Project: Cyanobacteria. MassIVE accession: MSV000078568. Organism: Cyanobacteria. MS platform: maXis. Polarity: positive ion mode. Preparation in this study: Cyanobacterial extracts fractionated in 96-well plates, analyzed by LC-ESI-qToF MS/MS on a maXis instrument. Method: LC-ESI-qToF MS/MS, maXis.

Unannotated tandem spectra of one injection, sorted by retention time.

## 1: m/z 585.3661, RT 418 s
m/z (Th)	585.3593	513.3021	515.3326	583.4504	401.1829	450.2744	529.7064	488.7397	515.2666	345.2308	123.0888	162.9892	190.0475	510.8305
Int.	100.00	23.49	13.11	13.11	9.78	9.78	9.78	9.59	9.00	8.81	8.61	8.61	8.22	8.03

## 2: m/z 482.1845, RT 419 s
m/z (Th)	444.2043	446.2018	482.1774	480.1797	445.2065	408.2262	447.2039	410.2237	448.2000	409.2304
Int.	100.00	58.69	29.17	26.07	22.94	21.90	14.71	8.76	8.45	5.76

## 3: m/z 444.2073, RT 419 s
m/z (Th)	410.2396	411.2438	408.2210	220.1758	374.2696	442.1855	409.2300	303.1935	412.2364	406.2133	368.2364	392.7677	427.7563	175.0978
Int.	100.00	23.33	17.11	13.93	13.76	13.76	13.26	12.41	11.91	11.07	9.90	9.90	9.23	9.06

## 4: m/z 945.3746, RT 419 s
m/z (Th)	482.1781	446.2007	484.1757	408.2273	410.2250	483.1812	444.2029	480.1801	447.2038	485.1787	448.1996	445.2067	409.2291	411.2271
Int.	100.00	70.80	69.04	40.43	34.96	34.40	33.84	24.89	24.13	18.88	16.66	16.27	16.16	11.41

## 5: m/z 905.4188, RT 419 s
m/z (Th)	446.2160	410.2388	482.1790	448.2147	444.1996	480.1793	408.2271	412.2396	484.1741	447.2168	374.2660	411.2413	481.1807	449.2210
Int.	100.00	65.43	44.36	39.70	39.31	34.62	31.05	23.86	20.21	19.59	17.81	14.45	12.24	11.04

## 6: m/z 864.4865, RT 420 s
m/z (Th)	862.4748	864.4750	593.2739	210.1479	708.3375	355.2555	412.1695	709.3428	583.4018	594.2794	454.3361	356.2635	407.2907	359.1476
Int.	100.00	30.42	25.32	19.21	15.15	10.06	8.77	8.12	7.29	6.60	5.62	5.58	5.43	5.28

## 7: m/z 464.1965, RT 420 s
m/z (Th)	462.1939	430.1667	444.1815	392.1948	356.2162	429.1725	394.1888	393.1927	461.1975	431.1697	424.2201	357.2147	354.2210	443.1917
Int.	100.00	88.92	61.38	55.18	45.39	40.75	35.40	33.45	32.18	26.44	25.66	24.78	22.97	21.95

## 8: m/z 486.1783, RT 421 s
m/z (Th)	446.1989	448.2001	484.1758	447.2018	410.2245	483.1804	411.2284	409.2270	408.2272	449.2030	445.2086	450.1995	325.2756	432.2401
Int.	100.00	77.05	44.51	42.68	27.59	18.64	16.87	16.55	13.00	11.92	11.47	6.28	4.18	4.18

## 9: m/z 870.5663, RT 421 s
m/z (Th)	446.2202	448.2151	460.2781	188.0750	374.2655	461.2831	408.2260	482.1840	867.4612	447.2276	449.2733	287.1302	543.3701	583.2139
Int.	100.00	89.29	79.96	59.99	59.99	56.43	51.44	42.85	42.14	41.42	39.98	38.58	38.58	37.86

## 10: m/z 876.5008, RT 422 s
m/z (Th)	876.4919	607.2864	873.5702	872.5640	722.3481	874.4979	480.1845	874.5754	482.1743	210.1488	727.3546	419.1801	608.2817	831.9491
Int.	100.00	10.32	7.82	7.16	5.72	5.44	5.27	5.16	4.88	4.39	4.22	3.99	3.94	3.78

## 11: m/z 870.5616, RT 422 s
m/z (Th)	870.5518	448.2144	411.2421	446.2122	460.2734	450.2090	722.3551	866.4598	320.1899	447.2270	834.9083	867.5131	607.2970	516.2558
Int.	100.00	30.32	20.42	15.16	14.32	13.27	13.27	12.84	11.79	11.79	11.79	11.79	11.58	11.16

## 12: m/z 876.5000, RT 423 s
m/z (Th)	876.4910	873.5660	722.3522	607.2940	449.2183	874.5020	480.1778	426.1773	872.5659	305.1340	446.2106	448.2159	543.7836	608.2850
Int.	100.00	8.95	8.14	6.46	5.65	5.47	4.85	4.66	4.60	4.35	4.16	4.16	4.10	4.10

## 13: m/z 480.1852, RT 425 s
m/z (Th)	444.2031	446.1998	480.1796	445.2065	408.2230	447.2027	448.1989
Int.	100.00	50.83	29.76	19.45	9.93	9.37	5.13

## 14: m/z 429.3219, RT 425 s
m/z (Th)	429.3170	394.2081	419.2773	396.2059	395.2107	226.9478	426.2299	372.2456	358.2361	320.2547	373.2455	385.1765	386.1768	161.0460
Int.	100.00	13.17	7.57	7.37	6.98	6.71	5.14	5.00	4.87	4.68	4.61	4.54	4.48	4.15

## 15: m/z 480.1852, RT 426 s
m/z (Th)	444.2028	446.2009	480.1794	408.2255	445.2039	447.1995	448.2014	478.3201	438.6680	410.2215	396.8690	443.6888	199.0835	368.2952
Int.	100.00	44.80	43.85	32.20	22.73	14.21	8.93	7.85	7.44	7.04	6.90	6.49	6.23	6.09

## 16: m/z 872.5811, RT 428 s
m/z (Th)	872.5706	870.5573	410.2382	446.2653	376.2813	480.1731	444.2019	448.2241	412.2540	414.2517	439.2936	226.9560	447.2142	870.4705
Int.	100.00	26.51	13.39	9.27	6.09	5.84	5.75	5.66	5.58	5.24	5.24	5.06	4.81	4.81

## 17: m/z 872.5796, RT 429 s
m/z (Th)	872.5726	870.5532	446.2625	412.2578	482.1685	460.2781	446.2139	484.1777	322.1994	408.2193	447.2706	374.2778	480.1809	414.2579
Int.	100.00	22.09	16.53	16.15	10.77	8.97	8.87	8.69	8.59	8.50	7.93	7.08	6.99	6.80

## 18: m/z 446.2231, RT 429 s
m/z (Th)	410.2423	446.2204	411.2426	412.2357	413.2490	392.0620	151.1133	432.7270	412.3376	233.1686	226.9499	304.2029	210.1490	179.0174
Int.	100.00	39.87	34.69	28.47	11.41	10.35	9.28	8.67	8.37	7.92	7.76	7.76	7.46	7.31

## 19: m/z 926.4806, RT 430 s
m/z (Th)	926.4725	922.0097	811.4093	812.4201	412.2609	813.3950	922.4954	630.3023	917.0447	404.9948	923.0208	147.1202	602.6579	712.4780
Int.	100.00	26.76	20.32	14.50	10.31	9.56	9.56	9.42	8.82	8.52	8.52	8.22	7.92	7.77

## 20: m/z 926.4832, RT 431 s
m/z (Th)	926.4698	811.4043	922.0197	812.4114	814.4014	775.4590	923.0105	862.4698	863.4764	261.0244	158.9662	367.1574	685.3511	489.9189
Int.	100.00	20.61	14.66	10.19	7.21	7.13	6.74	6.27	5.49	4.31	4.07	3.92	3.92	3.84

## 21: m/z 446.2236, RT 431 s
m/z (Th)	410.2424	411.2451	412.2377	370.2377	381.3505	372.2703	444.3258	371.7520	371.2627	188.0714	382.1233	389.7422	223.0982	352.1991
Int.	100.00	15.92	12.31	8.56	7.81	7.66	7.51	7.35	7.21	6.91	6.91	6.91	6.60	6.60

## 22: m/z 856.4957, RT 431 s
m/z (Th)	462.2336	426.2533	856.4868	464.2245	854.4988	270.2055	414.2521	156.1009	838.4799	412.2619	593.2687	585.3011	196.1302	413.2727
Int.	100.00	88.53	68.85	59.42	56.15	52.88	48.36	46.73	44.26	36.06	35.64	34.42	31.57	31.15

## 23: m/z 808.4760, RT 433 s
m/z (Th)	414.2553	415.2581	376.2812	413.2607	377.2817	412.2574	378.2868	416.2613	199.1428	467.2718	495.2689	171.1465
Int.	100.00	79.25	62.99	46.00	42.55	42.48	19.02	16.54	12.93	6.57	4.66	4.35

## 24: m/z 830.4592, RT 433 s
m/z (Th)	446.2164	412.2566	410.2407	444.1951	414.2505	715.3809	440.2477	376.2815	438.2467	373.2887	634.4044	589.2855	636.3760	733.3879
Int.	100.00	92.01	83.49	68.44	49.53	44.34	39.15	36.78	34.45	30.66	28.78	28.31	27.83	27.36

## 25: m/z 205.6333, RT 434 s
m/z (Th)	197.1259	180.9846	133.0630	166.0653	180.0441	125.9850	94.0727	117.0631	169.1082	165.9858	184.9705	149.1064	149.0287	137.0762
Int.	100.00	59.72	43.29	41.80	41.04	37.30	36.57	35.82	35.08	34.33	34.33	33.59	32.84	32.08

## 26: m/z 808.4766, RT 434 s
m/z (Th)	414.2545	376.2805	415.2588	377.2836	413.2628	412.2596	808.4750	416.2596	378.2849	495.2660	128.1082	171.1525	199.1424	467.2678
Int.	100.00	53.56	52.29	43.21	33.91	27.10	24.07	10.93	10.80	7.06	5.02	4.72	4.38	4.25

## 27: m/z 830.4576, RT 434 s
m/z (Th)	830.4467	412.2570	446.2215	376.2800	410.2397	374.2633	715.3826	827.4968	511.2928	444.2380	726.3953	445.1948	716.3848	218.1643
Int.	100.00	49.61	29.59	27.59	24.40	23.40	19.80	18.20	17.80	16.60	15.60	15.20	14.20	12.60

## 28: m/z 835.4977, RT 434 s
m/z (Th)	444.1923	376.2811	410.2404	446.2180	397.3035	412.2564	270.2066	448.2153	447.2224	359.1408	411.2486	374.2657	413.2594	571.2931
Int.	100.00	93.41	92.29	92.29	81.59	79.98	79.10	73.63	58.20	54.98	42.26	37.28	37.04	34.77

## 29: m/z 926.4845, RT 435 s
m/z (Th)	926.4752	811.4076	812.4135	630.3011	813.4059	922.0030	923.0095	702.3233	631.3000	684.3124	775.4562	685.3077	658.2720	403.2705
Int.	100.00	9.27	3.79	3.64	2.97	2.01	1.67	1.03	1.02	0.94	0.84	0.79	0.77	0.73

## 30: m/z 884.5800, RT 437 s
m/z (Th)	884.5669	460.2759	461.2778	881.4761	210.1431	827.5002	882.5494	555.2795	446.2327	261.1177	838.5066	293.0457	615.3346	882.4776
Int.	100.00	17.32	12.07	7.07	6.81	6.21	6.03	5.78	4.65	4.57	4.40	4.31	4.31	4.31

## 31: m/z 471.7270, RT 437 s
m/z (Th)	471.7207	438.2421	182.1205	462.1343	414.7013	150.0899	319.1501	464.7407	327.2358	385.0743	423.6982	183.1257	398.0233	424.1964
Int.	100.00	17.97	11.34	10.90	9.28	8.39	8.10	7.95	7.81	7.81	7.81	7.66	7.66	7.66

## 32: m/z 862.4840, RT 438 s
m/z (Th)	862.4711	708.3375	593.2761	474.2099	476.2110	438.2333	594.2773	583.4091	709.3369	402.2603	710.3278	440.2277	376.2851	355.2557
Int.	100.00	25.05	15.08	13.33	12.38	8.59	8.59	7.79	7.79	6.77	6.70	6.19	5.54	4.88

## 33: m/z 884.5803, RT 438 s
m/z (Th)	884.5692	460.2739	727.4926	863.5069	272.2229	460.2003	608.9767	182.1626	321.1684	809.4269	150.0995	447.2799	881.5079	210.1516
Int.	100.00	14.82	5.82	5.16	4.97	4.79	4.79	4.69	4.69	4.69	4.60	4.60	4.60	4.50

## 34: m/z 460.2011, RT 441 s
m/z (Th)	428.1737	460.1950	424.2243	426.1727	458.2033	426.2177	429.1765	392.1943	390.1988	440.1889	422.2276	368.2322	427.1746	349.1752
Int.	100.00	99.12	95.70	79.39	78.32	47.85	36.69	33.06	30.69	30.05	27.25	22.53	21.89	21.46

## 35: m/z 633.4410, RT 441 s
m/z (Th)	633.4328	630.4198	393.7236	198.0657	231.9368	630.9365	311.2737	481.8040	304.7452	412.7508	419.2133	147.1156	150.0853	540.8135
Int.	100.00	9.56	8.42	7.99	7.84	7.84	7.42	7.42	7.28	7.28	7.14	6.99	6.99	6.70

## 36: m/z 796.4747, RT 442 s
m/z (Th)	156.1012	467.2748	793.4590	182.1155	355.1656	100.0828	217.1531	408.3188	450.2678	468.2798	208.0799	149.0921	201.0235	318.1929
Int.	100.00	100.00	100.00	94.43	94.43	90.31	88.86	86.12	80.55	80.55	76.39	75.02	75.02	75.02

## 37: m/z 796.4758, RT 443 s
m/z (Th)	796.4695	156.0980	695.4019	182.1164	175.1061	467.2751	495.2668	318.1862	580.3200	669.3598	412.2599	496.2714	583.3010	227.1286
Int.	100.00	19.45	17.30	16.15	15.16	12.85	12.35	11.86	11.36	11.36	10.71	9.89	9.72	9.56

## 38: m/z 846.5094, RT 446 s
m/z (Th)	843.5071	453.2048	844.5070	846.4993	611.3096	454.2084	559.2385	527.2074	842.4922	769.4600	686.3860	243.0832	517.2148	770.4385
Int.	100.00	61.57	49.32	41.67	18.87	17.69	17.52	17.00	14.62	14.11	13.61	13.27	13.10	12.76

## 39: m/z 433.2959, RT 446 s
m/z (Th)	433.2929	290.9132	226.9487	297.1828	322.2731	361.1867	430.3870	171.0679	183.0772	368.1879	431.7464	252.1962	164.0043	277.0993
Int.	100.00	12.93	12.73	11.99	11.24	10.49	10.49	10.30	9.92	9.74	9.74	9.55	9.36	9.36

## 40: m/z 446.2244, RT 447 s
m/z (Th)	446.2204	410.2426	412.2411	411.2462	413.2459	389.2492
Int.	100.00	33.01	12.08	6.01	2.66	1.63

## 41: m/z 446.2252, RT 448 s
m/z (Th)	446.2221	410.2447	412.2416	411.2466	413.2443
Int.	100.00	54.44	12.59	9.56	2.53

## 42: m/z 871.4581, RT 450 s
m/z (Th)	446.2210	448.2182	410.2430	447.2237	449.2206	450.2151	412.2399	411.2468
Int.	100.00	74.37	45.14	35.64	22.64	16.04	14.79	9.09

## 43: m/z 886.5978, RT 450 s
m/z (Th)	886.5869	460.2761	884.5721	462.1879	464.1874	322.1979	461.2842	463.1997	333.1784	210.1424	466.2020	438.2999	478.2800	410.2347
Int.	100.00	11.18	9.94	5.52	4.83	4.01	3.32	2.75	2.15	2.13	2.06	1.99	1.97	1.88

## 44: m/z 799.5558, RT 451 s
m/z (Th)	376.3177	446.2194	377.3209	448.2170	410.2433	412.2408	447.2207	411.2477	449.2210
Int.	100.00	26.39	21.28	20.56	17.87	7.58	5.78	4.65	4.48

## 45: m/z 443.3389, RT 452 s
m/z (Th)	443.3340	410.2424	376.3167	411.2466	377.3242	261.1327	441.2907	370.2534	396.2743	182.1467	390.6642	408.2359	407.2409	134.1028
Int.	100.00	16.20	5.58	5.54	3.67	3.11	1.93	1.67	1.62	1.37	1.37	1.32	1.30	1.27

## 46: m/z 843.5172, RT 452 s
m/z (Th)	843.5056	667.3287	840.4949	841.4939	668.3275	444.2033	397.3038	445.1989	359.1401	769.4253	243.1668	270.2036	360.1393	453.2043
Int.	100.00	41.06	32.06	23.85	18.27	15.66	14.43	14.10	12.54	11.56	11.23	10.41	10.25	9.59

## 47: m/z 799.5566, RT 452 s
m/z (Th)	376.3175	377.3206	446.2199	448.2174	410.2422	411.2415	378.3221	797.5012	447.2238	412.2419	449.2190
Int.	100.00	25.39	25.24	15.83	12.90	5.96	5.53	5.21	4.97	4.41	4.24

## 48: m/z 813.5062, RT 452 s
m/z (Th)	813.4955	739.4193	425.2203	641.3456	393.2978	486.2383	385.1757	681.4169	301.0844	623.3420	371.1710	527.2795	665.4081	413.2198
Int.	100.00	21.08	18.71	14.33	13.83	13.66	12.82	12.65	12.48	12.14	11.98	11.98	11.98	11.80

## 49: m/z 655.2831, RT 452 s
m/z (Th)	655.2803	577.2407	578.2493	605.2439	637.2650	638.2561	636.4196	477.1769	653.2748	653.3769	235.1971	478.1970	579.2510	515.3746
Int.	100.00	53.86	30.47	25.98	25.32	15.88	13.95	13.73	13.73	13.31	13.09	12.66	10.94	10.08

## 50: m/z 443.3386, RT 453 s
m/z (Th)	443.3338	410.2416	376.3128	411.2384	261.1259	377.3189
Int.	100.00	5.34	2.61	0.71	0.60	0.51

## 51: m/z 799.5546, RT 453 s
m/z (Th)	376.3173	377.3195	446.2207	448.2149	410.2415	797.5015	412.2451	378.3236	447.2191	723.4128	425.1786	695.3931	411.2445	450.2057
Int.	100.00	51.61	42.80	25.73	24.57	19.46	17.33	11.26	9.76	9.35	6.01	5.73	5.53	5.53

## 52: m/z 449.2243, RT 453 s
m/z (Th)	446.2169	410.2411	449.2192	447.2210	412.2403	411.2426	399.3065	374.2628	413.2332	441.2639	446.7159	178.9852	400.8113	410.3100
Int.	100.00	97.85	68.90	64.80	46.01	17.06	14.25	13.61	13.61	12.53	11.67	11.23	11.23	10.80

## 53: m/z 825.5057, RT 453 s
m/z (Th)	825.4955	509.2733	667.3659	751.4203	321.2025	243.0831	723.3773	474.2072	611.3026	752.4335	402.2602	598.2773	315.1037	454.2186
Int.	100.00	27.71	24.65	22.49	19.42	19.25	17.26	15.65	15.11	14.93	13.31	11.87	11.51	11.33

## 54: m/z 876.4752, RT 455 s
m/z (Th)	876.4645	448.2184	450.2065	874.5750	413.2451	446.2225	830.4731	829.4820	544.2493	683.7961	265.3249	832.4698	874.5151	751.1921
Int.	100.00	24.44	21.79	19.96	18.13	17.10	15.69	14.87	12.22	12.02	11.81	11.61	11.61	11.00

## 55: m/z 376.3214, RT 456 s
m/z (Th)	376.3173	195.1199	162.0654	206.9928	248.0821	273.1138	342.0537	159.0039	116.9985	196.1512	269.0373	333.1963	346.6672	348.6671
Int.	100.00	21.77	8.83	8.67	8.51	8.20	8.20	7.73	7.26	7.26	7.26	6.94	6.94	6.94

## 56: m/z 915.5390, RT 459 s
m/z (Th)	915.5366	842.4544	489.2274	667.4027	841.4434	681.2956	799.4708	319.1208	864.9757	536.4560	335.2556	156.1059	575.2701	395.2326
Int.	100.00	20.26	16.55	13.72	13.72	11.55	11.55	11.33	11.33	11.11	10.89	10.68	10.46	10.02

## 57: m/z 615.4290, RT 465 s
m/z (Th)	615.4203	145.1005	154.8898	357.2146	553.2972	387.1627	613.3267	400.1903	481.1215	151.0814	577.7999	195.1795	213.1631	363.6837
Int.	100.00	10.74	7.95	6.98	6.98	6.84	6.84	6.56	6.56	6.41	6.27	6.14	6.14	6.14

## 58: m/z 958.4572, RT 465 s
m/z (Th)	490.2272	958.4444	488.2278	452.2509	491.2267	453.2578	454.2464	371.2532	372.2491	489.2331	455.2485	492.2292	408.2234	370.2503
Int.	100.00	72.90	69.97	68.95	37.74	33.45	31.23	28.30	24.69	22.47	20.41	18.36	15.10	14.75

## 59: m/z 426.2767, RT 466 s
m/z (Th)	390.2960	391.3001	394.2068	392.2091	424.2370	406.2241	408.2312	395.2073	393.2077	407.2271	356.2265	288.9242	120.1010	358.2294
Int.	100.00	26.81	20.80	15.82	15.77	8.81	7.66	6.50	6.15	4.79	4.74	4.64	4.38	4.23

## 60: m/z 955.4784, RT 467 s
m/z (Th)	488.2267	452.2514	490.2261	372.2449	454.2536	370.2528	491.2325	492.2270	489.2292	913.4562	373.2482	843.3853	371.2523	911.4490
Int.	100.00	73.88	40.33	32.62	31.84	29.22	21.18	21.02	20.40	17.31	13.76	13.60	13.29	12.99

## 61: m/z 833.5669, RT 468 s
m/z (Th)	833.5588	672.5077	671.5014	830.4446	701.5183	831.5481	815.5460	448.2313	687.5030	801.5474	274.1873	758.5304	411.2553	689.4822
Int.	100.00	14.76	12.77	9.10	8.88	8.65	8.10	7.88	7.43	7.21	6.99	6.88	6.77	6.77

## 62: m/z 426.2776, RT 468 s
m/z (Th)	390.2982	392.2084	391.2953	356.2354	394.2026	288.9225	396.2141	410.2211	280.7683	360.1928	408.2281	357.2420	330.6726	111.1153
Int.	100.00	45.00	36.21	32.52	20.65	18.81	17.18	14.72	14.51	14.11	13.90	13.70	12.88	12.68

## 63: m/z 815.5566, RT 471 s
m/z (Th)	815.5515	813.4949	297.1491	637.3116	167.0713	812.4869	409.3127	811.4789	687.5092	143.1428	588.3890	195.0770	447.7611	725.2437
Int.	100.00	17.03	14.25	14.25	13.00	12.70	12.54	10.06	9.75	8.98	8.98	8.67	8.51	8.51

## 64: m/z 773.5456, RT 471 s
m/z (Th)	773.5388	509.2698	598.4106	422.3242	771.1768	179.0417	149.1310	325.2285	283.1483	404.2587	461.2328	771.4868	662.7028	771.5693
Int.	100.00	15.09	10.53	9.47	9.30	8.77	8.59	8.59	8.42	8.25	8.25	8.25	8.07	8.07

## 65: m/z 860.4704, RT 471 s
m/z (Th)	745.4016	378.3008	746.4009	591.2552	703.4006	404.2134	564.2852	795.4749	472.2118	508.1717	301.1458	442.1772	706.3256	288.0895
Int.	100.00	97.56	90.82	82.83	46.00	42.95	42.95	36.81	35.59	35.59	34.36	34.36	33.12	32.51

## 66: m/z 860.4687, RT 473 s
m/z (Th)	860.4604	745.3966	746.3987	508.1821	591.2562	440.2542	472.1922	703.3981	404.2112	593.2860	436.2245	706.3219	747.4001	618.3105
Int.	100.00	21.42	21.42	15.55	14.58	9.98	9.49	9.00	8.71	8.71	8.51	8.22	7.83	7.53

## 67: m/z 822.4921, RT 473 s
m/z (Th)	822.4831	467.2688	318.1883	182.1156	496.2636	580.3239	495.2672	156.1015	389.1432	536.3282	819.5897	372.1169	581.3201	208.0795
Int.	100.00	25.49	18.70	16.44	15.54	15.54	12.98	11.91	11.31	10.86	9.50	8.90	8.90	8.45

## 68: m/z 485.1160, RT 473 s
m/z (Th)	485.1111	130.0823	454.1819	213.0499	439.1973	452.2540	418.8865	281.0251	463.2475	450.2245	399.9595	417.2993	144.1036	175.0767
Int.	100.00	4.37	3.48	2.67	2.37	2.37	2.25	2.16	2.16	2.12	2.04	1.99	1.95	1.91

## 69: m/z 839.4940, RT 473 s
m/z (Th)	511.2638	334.1843	243.1693	596.3116	156.1034	397.3065	128.1059	102.0535	513.3049	226.9424	264.1174	374.3000	180.0433	724.4171
Int.	100.00	84.45	82.77	63.91	54.45	51.68	50.58	48.91	46.68	43.91	43.91	41.13	40.00	36.11

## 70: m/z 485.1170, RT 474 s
m/z (Th)	485.1126	130.0858	452.2545	446.2062	482.3089	450.2165	448.1893	453.2502	403.8578	415.2647	447.2029	221.1109	483.3680	401.6649
Int.	100.00	1.70	1.11	0.86	0.79	0.73	0.71	0.69	0.64	0.60	0.60	0.56	0.55	0.53

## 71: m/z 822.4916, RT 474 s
m/z (Th)	822.4807	156.1011	495.2683	467.2712	580.3179	182.1210	318.1857	264.1204	226.9481	496.2660	466.5406	390.1571	243.1676	128.1036
Int.	100.00	19.64	17.37	16.49	13.33	12.73	11.16	10.07	9.67	9.67	8.98	8.19	8.00	7.70

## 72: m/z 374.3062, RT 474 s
m/z (Th)	374.3013	219.0146	158.9975	356.0645	158.9638	260.1102	285.1742	105.0632	249.1334	372.2166	221.0429	263.1575	98.9726	314.1908
Int.	100.00	22.68	11.97	9.45	8.82	8.82	8.03	7.40	7.40	7.09	6.30	6.30	6.14	6.14

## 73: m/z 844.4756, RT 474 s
m/z (Th)	844.4660	729.4003	840.4883	841.4963	548.2925	227.1717	186.1384	378.3084	696.5027	210.1489	269.2136	444.2126	490.2245	775.1544
Int.	100.00	31.59	19.34	17.29	15.43	14.12	11.71	10.60	10.03	9.11	9.11	9.11	9.11	9.11

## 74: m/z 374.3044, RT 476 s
m/z (Th)	374.3026	177.0069	133.1019	233.1592	281.0548	310.1606	125.0928	252.9584	288.9170	172.1551	238.0349	293.1647	187.1471	219.0178
Int.	100.00	21.17	14.53	10.38	9.13	8.92	8.72	8.72	8.72	8.51	8.51	8.51	8.09	8.09

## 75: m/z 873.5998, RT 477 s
m/z (Th)	873.5903	870.5424	759.5648	534.4188	217.1188	152.1180	524.1863	870.4517	167.1081	296.0618	630.8198	242.1087	104.0719	505.3419
Int.	100.00	8.48	8.07	7.36	6.65	6.54	6.54	6.44	5.83	5.83	5.73	5.52	5.42	5.42

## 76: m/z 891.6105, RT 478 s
m/z (Th)	891.5992	729.5447	730.5467	745.5436	841.5687	874.5952	759.5532	873.5967	888.6017	843.5699	889.5900	860.5726	887.5696	715.5319
Int.	100.00	18.13	11.63	11.40	10.88	9.18	8.38	7.72	5.70	4.66	4.66	4.14	4.05	3.86

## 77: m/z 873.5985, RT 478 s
m/z (Th)	873.5906	135.0442	486.2125	143.1420	182.1171	227.1988	760.5528	165.0563	195.1990	870.4628	504.2789	159.0943	835.5240	156.1110
Int.	100.00	8.65	7.95	7.42	6.89	6.27	6.27	6.18	5.57	5.39	4.86	4.77	4.68	4.42

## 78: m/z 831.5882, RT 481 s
m/z (Th)	288.9239	292.2896	480.8595	784.5250	556.7576	752.3224	328.2121	827.5227	186.0488	615.4578	810.5208	829.5088	158.9562	370.1726
Int.	100.00	79.99	78.64	69.34	67.99	67.99	66.65	65.36	64.01	64.01	64.01	64.01	61.32	59.98

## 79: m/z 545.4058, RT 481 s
m/z (Th)	545.3985	511.3156	500.8135	460.3004	542.1968	526.4078	325.0359	235.1298	424.2806	344.8679	354.0392	480.8813	538.7496	543.2679
Int.	100.00	6.66	6.05	5.69	5.69	5.45	5.33	5.21	5.21	4.72	4.72	4.72	4.72	4.72

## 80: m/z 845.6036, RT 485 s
m/z (Th)	845.5930	226.9534	599.6609	620.4473	213.1602	157.1071	843.4959	823.4854	746.1823	530.2873	755.3606	391.3289	580.2758	611.2875
Int.	100.00	12.60	8.05	8.05	7.40	7.28	7.14	7.01	6.88	6.62	6.62	6.37	6.23	6.23

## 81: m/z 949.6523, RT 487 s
m/z (Th)	949.6433	773.5716	787.5870	947.6077	932.6565	803.5855	900.6232	946.4739	874.6483	159.9592	931.6183	817.6046	109.0979	608.8747
Int.	100.00	14.49	13.72	12.83	12.07	10.93	8.51	8.13	7.50	7.37	7.24	6.86	6.73	6.73

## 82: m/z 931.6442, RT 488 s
m/z (Th)	143.1426	167.0698	856.4706	546.3860	279.2382	675.3716	927.4584	253.2212	458.7225	103.0513	435.2025	927.5568	143.0853	185.1245
Int.	100.00	81.94	75.52	68.10	61.69	61.69	60.65	57.46	57.46	56.37	56.37	55.32	54.27	54.27

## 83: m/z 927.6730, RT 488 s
m/z (Th)	135.0435	470.2742	925.5477	167.0689	792.4793	171.0890	279.2277	799.5491	275.0483	825.3899	608.4131	255.1638	395.2491	124.0512
Int.	100.00	79.50	74.70	71.10	66.25	65.05	65.05	63.85	62.65	62.65	60.25	57.85	57.85	56.60

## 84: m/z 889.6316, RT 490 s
m/z (Th)	889.6187	887.4838	885.5565	875.6163	729.5405	116.0747	335.2597	406.2336	598.3953	718.4036	196.1430	569.4366	668.3656	886.5816
Int.	100.00	11.47	10.99	10.02	9.69	8.40	8.40	7.92	7.92	7.92	7.75	7.59	7.43	7.43

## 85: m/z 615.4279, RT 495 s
m/z (Th)	615.4222	612.4119	203.0508	613.4132	219.0205	310.8797	456.7375	406.2243	203.0882	613.3278	558.8166	583.4302	311.2553	530.3104
Int.	100.00	29.15	20.65	11.97	11.58	11.00	11.00	10.62	10.42	10.42	9.84	9.65	9.08	9.08

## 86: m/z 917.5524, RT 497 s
m/z (Th)	917.5416	347.0913	760.4131	703.3651	364.0976	773.4532	575.2662	915.5266	794.4910	535.1514	395.0863	744.4113	285.1237	768.1763
Int.	100.00	38.01	37.11	36.21	33.03	32.13	31.67	28.52	25.78	25.34	24.44	24.44	23.99	23.99

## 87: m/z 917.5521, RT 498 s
m/z (Th)	917.5414	631.3365	789.9834	285.2402	577.4457	677.9811	703.3430	914.4713	915.5276	587.2351	913.5002	832.4857	704.3494	348.0990
Int.	100.00	16.14	14.54	13.48	13.12	12.59	12.59	12.59	10.99	10.82	10.82	10.64	10.11	9.93

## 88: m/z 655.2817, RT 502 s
m/z (Th)	655.2787	567.2254	653.2876	569.2260	653.4150	523.2368	568.2222	619.4153	257.1670	539.2034	613.3030	614.4323	516.7315	579.2561
Int.	100.00	33.91	23.95	12.76	10.58	9.95	9.80	9.80	9.48	9.48	9.17	8.55	8.24	8.24

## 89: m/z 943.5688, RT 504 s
m/z (Th)	943.5559	941.5404	729.3666	347.0959	658.3423	785.4296	363.0897	771.4112	731.3713	854.7572	857.7042	681.8991	891.6910	894.4487
Int.	100.00	28.17	19.45	16.47	16.08	14.88	13.89	13.89	13.29	11.51	10.91	10.52	10.52	10.31

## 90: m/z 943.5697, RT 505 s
m/z (Th)	943.5592	729.3605	658.3497	463.1312	785.4213	477.1584	319.0943	259.0731	403.1183	941.5369	657.3362	363.0872	925.5385	873.6219
Int.	100.00	17.86	13.60	11.98	9.68	9.45	9.33	9.10	8.98	8.41	8.18	7.60	7.14	6.80

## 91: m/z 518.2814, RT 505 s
m/z (Th)	482.3018	518.2776	483.3037	484.2983	446.3230	485.3026	370.2494	515.3384	516.3516	345.6633	410.2574	495.1358	252.8669	273.0974
Int.	100.00	34.11	21.97	21.37	9.84	9.14	9.05	7.86	7.06	5.76	5.37	5.37	5.27	5.27
